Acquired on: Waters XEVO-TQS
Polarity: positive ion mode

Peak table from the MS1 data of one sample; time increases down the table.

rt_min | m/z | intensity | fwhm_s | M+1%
2.26 | 123.106 | 1.5e7 | 18 | -
2.26 | 96.567 | 1.5e7 | 26 | -
2.26 | 159.541 | 1.5e7 | 20 | -
2.26 | 122.854 | 1.5e7 | 16 | -
2.26 | 123.169 | 1.5e7 | 16 | -
2.26 | 123.295 | 1.5e7 | 16 | -
2.26 | 113.651 | 1.4e7 | 36 | -
2.26 | 122.728 | 1.4e7 | 16 | -
2.26 | 85.283 | 1.4e7 | 156 | -
2.26 | 122.665 | 1.2e7 | 14 | -
2.26 | 133.444 | 1.2e7 | 104 | -
2.26 | 123.358 | 1.2e7 | 14 | -
2.26 | 160.423 | 1.2e7 | 18 | -
2.26 | 113.588 | 1.1e7 | 28 | -
2.26 | 172.148 | 1.1e7 | 14 | -
2.26 | 122.602 | 1.1e7 | 16 | -
2.26 | 172.085 | 9.3e6 | 16 | -
2.26 | 194.840 | 9.2e6 | 16 | -
2.26 | 195.218 | 9.0e6 | 20 | -
2.26 | 195.155 | 8.8e6 | 20 | -
2.26 | 172.211 | 8.6e6 | 16 | -
2.26 | 195.029 | 8.6e6 | 20 | -
2.26 | 195.281 | 8.6e6 | 18 | -
2.26 | 122.539 | 8.4e6 | 14 | -
2.26 | 134.957 | 8.2e6 | 12 | -
2.26 | 134.831 | 8.0e6 | 12 | -
2.26 | 194.966 | 7.9e6 | 16 | -
2.26 | 135.209 | 7.9e6 | 16 | -
2.26 | 106.906 | 7.8e6 | 12 | -
2.26 | 171.707 | 7.8e6 | 14 | -
2.26 | 242.681 | 7.8e6 | 32 | -
2.26 | 195.344 | 7.5e6 | 18 | -
2.26 | 135.272 | 7.5e6 | 16 | -
2.26 | 172.400 | 7.1e6 | 14 | -
2.26 | 107.032 | 6.9e6 | 10 | -
2.26 | 194.714 | 6.9e6 | 16 | -
2.26 | 107.221 | 6.5e6 | 12 | -
2.26 | 107.095 | 6.3e6 | 12 | -
2.26 | 107.284 | 5.4e6 | 10 | -
2.26 | 327.013 | 5.3e6 | 26 | -
2.26 | 141.954 | 5.2e6 | 12 | -
2.29 | 114.785 | 3.3e7 | 88 | -
2.29 | 96.883 | 2.6e7 | 28 | -
2.29 | 132.562 | 2.3e7 | 110 | -
2.29 | 84.905 | 1.6e7 | 156 | -
2.29 | 97.387 | 1.4e7 | 24 | -
2.29 | 84.653 | 1.4e7 | 160 | -
2.29 | 84.590 | 1.3e7 | 118 | -
2.29 | 156.137 | 9.2e6 | 74 | -
2.29 | 194.777 | 7.1e6 | 18 | -
2.29 | 133.507 | 5.7e6 | 30 | -
2.29 | 179.082 | 5.3e6 | 16 | -
2.32 | 155.002 | 4.2e7 | 18 | 33
2.32 | 155.129 | 4.1e7 | 18 | 19
2.32 | 154.750 | 4.1e7 | 18 | -
2.32 | 155.192 | 4.0e7 | 18 | 21
2.32 | 154.813 | 4.0e7 | 16 | -
2.32 | 154.939 | 3.9e7 | 18 | -
2.32 | 154.876 | 3.9e7 | 18 | -
2.32 | 155.065 | 3.8e7 | 18 | 27
2.32 | 155.255 | 3.8e7 | 18 | 22
2.32 | 155.318 | 3.7e7 | 18 | 22
2.32 | 154.687 | 3.5e7 | 18 | -
2.32 | 154.624 | 3.3e7 | 18 | -
2.32 | 137.037 | 2.6e7 | 20 | -
2.32 | 137.226 | 2.6e7 | 18 | -
2.32 | 136.974 | 2.4e7 | 18 | -
2.32 | 136.848 | 2.4e7 | 18 | -
2.32 | 136.785 | 2.3e7 | 18 | -
2.32 | 136.911 | 2.3e7 | 18 | -
2.32 | 137.352 | 2.1e7 | 18 | -
2.32 | 137.289 | 2.0e7 | 18 | -
2.32 | 136.659 | 2.0e7 | 18 | -
2.32 | 155.444 | 1.8e7 | 18 | -
2.32 | 136.596 | 1.6e7 | 20 | -
2.32 | 136.533 | 1.4e7 | 16 | -
2.32 | 137.415 | 1.3e7 | 18 | -
2.32 | 243.122 | 1.0e7 | 50 | -
2.32 | 243.311 | 1.0e7 | 48 | -
2.32 | 155.948 | 9.8e6 | 56 | -
2.32 | 156.074 | 9.1e6 | 62 | -
2.32 | 156.011 | 9.0e6 | 60 | -
2.32 | 84.527 | 8.9e6 | 104 | -
2.32 | 242.870 | 8.7e6 | 46 | -
2.32 | 242.996 | 8.3e6 | 52 | -
2.32 | 137.479 | 8.1e6 | 14 | -
2.32 | 154.498 | 7.7e6 | 14 | -
2.32 | 243.374 | 7.6e6 | 46 | -
2.32 | 327.076 | 5.5e6 | 40 | -
2.36 | 155.381 | 3.1e7 | 18 | 28
2.36 | 137.100 | 2.7e7 | 18 | -
2.36 | 154.561 | 2.6e7 | 18 | -
2.36 | 137.163 | 2.6e7 | 18 | -
2.36 | 136.722 | 2.4e7 | 18 | -
2.36 | 151.283 | 1.4e7 | 110 | -
2.36 | 199.063 | 1.2e7 | 24 | -
2.36 | 199.252 | 1.2e7 | 26 | -
2.36 | 198.874 | 1.2e7 | 26 | -
2.36 | 199.189 | 1.2e7 | 26 | -
2.36 | 169.437 | 1.1e7 | 108 | -
2.36 | 198.937 | 1.1e7 | 24 | -
2.36 | 243.248 | 1.0e7 | 40 | -
2.36 | 156.263 | 1.0e7 | 38 | -
2.36 | 198.811 | 1.0e7 | 24 | -
2.36 | 156.200 | 9.9e6 | 64 | -
2.36 | 243.185 | 9.6e6 | 44 | -
2.36 | 198.748 | 9.4e6 | 26 | -
2.36 | 198.685 | 9.4e6 | 28 | -
2.36 | 243.059 | 9.2e6 | 54 | -
2.36 | 242.933 | 9.2e6 | 50 | -
2.36 | 242.807 | 8.3e6 | 54 | -
2.36 | 156.326 | 7.9e6 | 54 | -
2.36 | 242.744 | 7.8e6 | 52 | -
2.36 | 198.622 | 7.7e6 | 22 | -
2.36 | 242.618 | 5.8e6 | 38 | -
2.39 | 199.126 | 1.4e7 | 24 | -
2.39 | 199.315 | 1.2e7 | 24 | -
2.39 | 228.121 | 1.1e7 | 34 | -
2.39 | 228.247 | 1.0e7 | 34 | -
2.39 | 228.058 | 1.0e7 | 36 | -
2.39 | 199.378 | 9.9e6 | 26 | -
2.39 | 199.441 | 9.1e6 | 22 | -
2.39 | 118.063 | 6.2e6 | 14 | -
2.42 | 227.112 | 4.2e7 | 20 | 26
2.42 | 226.986 | 4.1e7 | 24 | 39
2.42 | 227.238 | 4.0e7 | 22 | 23
2.42 | 227.175 | 4.0e7 | 24 | 23
2.42 | 227.049 | 4.0e7 | 22 | 30
2.42 | 226.860 | 3.9e7 | 22 | -
2.42 | 227.302 | 3.8e7 | 24 | 29
2.42 | 226.923 | 3.7e7 | 22 | -
2.42 | 226.797 | 3.7e7 | 22 | -
2.42 | 227.365 | 3.7e7 | 16 | 33
2.42 | 226.734 | 3.2e7 | 22 | -
2.42 | 226.671 | 2.8e7 | 26 | -
2.42 | 227.428 | 2.6e7 | 22 | 45
2.42 | 226.545 | 1.4e7 | 22 | -
2.42 | 228.184 | 1.1e7 | 36 | -
2.42 | 227.995 | 1.0e7 | 34 | -
2.42 | 117.937 | 7.2e6 | 10 | -
2.42 | 228.436 | 6.8e6 | 22 | -
2.42 | 169.563 | 6.7e6 | 36 | -
2.42 | 118.315 | 6.3e6 | 12 | -
2.42 | 118.126 | 6.1e6 | 10 | -
2.46 | 226.608 | 2.6e7 | 22 | -
2.46 | 157.209 | 1.6e7 | 20 | -
2.46 | 156.957 | 1.6e7 | 20 | -
2.46 | 228.310 | 1.1e7 | 34 | -
2.46 | 228.373 | 8.8e6 | 34 | -
2.46 | 117.811 | 7.7e6 | 12 | -
2.46 | 118.189 | 7.6e6 | 10 | -
2.46 | 117.874 | 7.3e6 | 12 | -
2.46 | 118.000 | 7.0e6 | 8 | -
2.46 | 264.553 | 6.8e6 | 8 | -
2.46 | 117.748 | 6.3e6 | 10 | -
2.46 | 117.685 | 6.2e6 | 8 | -
2.49 | 156.830 | 1.8e7 | 18 | -
2.49 | 157.146 | 1.7e7 | 20 | -
2.49 | 156.578 | 1.3e7 | 22 | -
2.49 | 118.252 | 7.0e6 | 10 | -
2.52 | 157.083 | 1.9e7 | 18 | -
2.52 | 156.767 | 1.9e7 | 18 | -
2.52 | 157.020 | 1.7e7 | 18 | -
2.52 | 156.893 | 1.7e7 | 22 | -
2.52 | 156.704 | 1.6e7 | 18 | -
2.52 | 157.272 | 1.6e7 | 20 | -
2.52 | 157.335 | 1.3e7 | 20 | -
2.52 | 156.641 | 1.2e7 | 20 | -
2.52 | 157.398 | 1.2e7 | 18 | -
2.52 | 156.515 | 1.0e7 | 20 | -
2.52 | 182.990 | 9.1e6 | 28 | -
2.52 | 183.305 | 8.6e6 | 24 | -
2.52 | 183.179 | 8.5e6 | 32 | -
2.52 | 183.116 | 8.3e6 | 28 | -
2.52 | 182.864 | 7.8e6 | 30 | -
2.52 | 182.738 | 7.6e6 | 24 | -
2.52 | 183.368 | 7.1e6 | 8 | -
2.52 | 182.611 | 5.6e6 | 8 | -
2.56 | 258.754 | 1.1e7 | 62 | -
2.56 | 259.195 | 1.1e7 | 80 | -
2.56 | 259.069 | 1.0e7 | 70 | -
2.56 | 258.943 | 1.0e7 | 76 | -
2.56 | 258.880 | 9.7e6 | 78 | -
2.56 | 182.927 | 8.9e6 | 28 | -
2.56 | 182.801 | 7.9e6 | 20 | -
2.56 | 183.053 | 7.8e6 | 28 | -
2.56 | 183.242 | 7.8e6 | 28 | -
2.56 | 259.384 | 7.8e6 | 62 | -
2.56 | 209.842 | 5.8e6 | 12 | -
2.56 | 209.779 | 5.8e6 | 14 | -
2.56 | 182.675 | 5.7e6 | 16 | -
2.59 | 258.817 | 1.0e7 | 72 | -
2.59 | 259.006 | 1.0e7 | 72 | -
2.59 | 259.321 | 9.5e6 | 68 | -
2.59 | 209.968 | 8.3e6 | 12 | -
2.59 | 258.628 | 7.8e6 | 66 | -
2.59 | 259.447 | 6.9e6 | 20 | -
2.59 | 210.094 | 6.4e6 | 20 | -
2.59 | 210.031 | 5.4e6 | 20 | -
2.62 | 259.258 | 1.1e7 | 74 | -
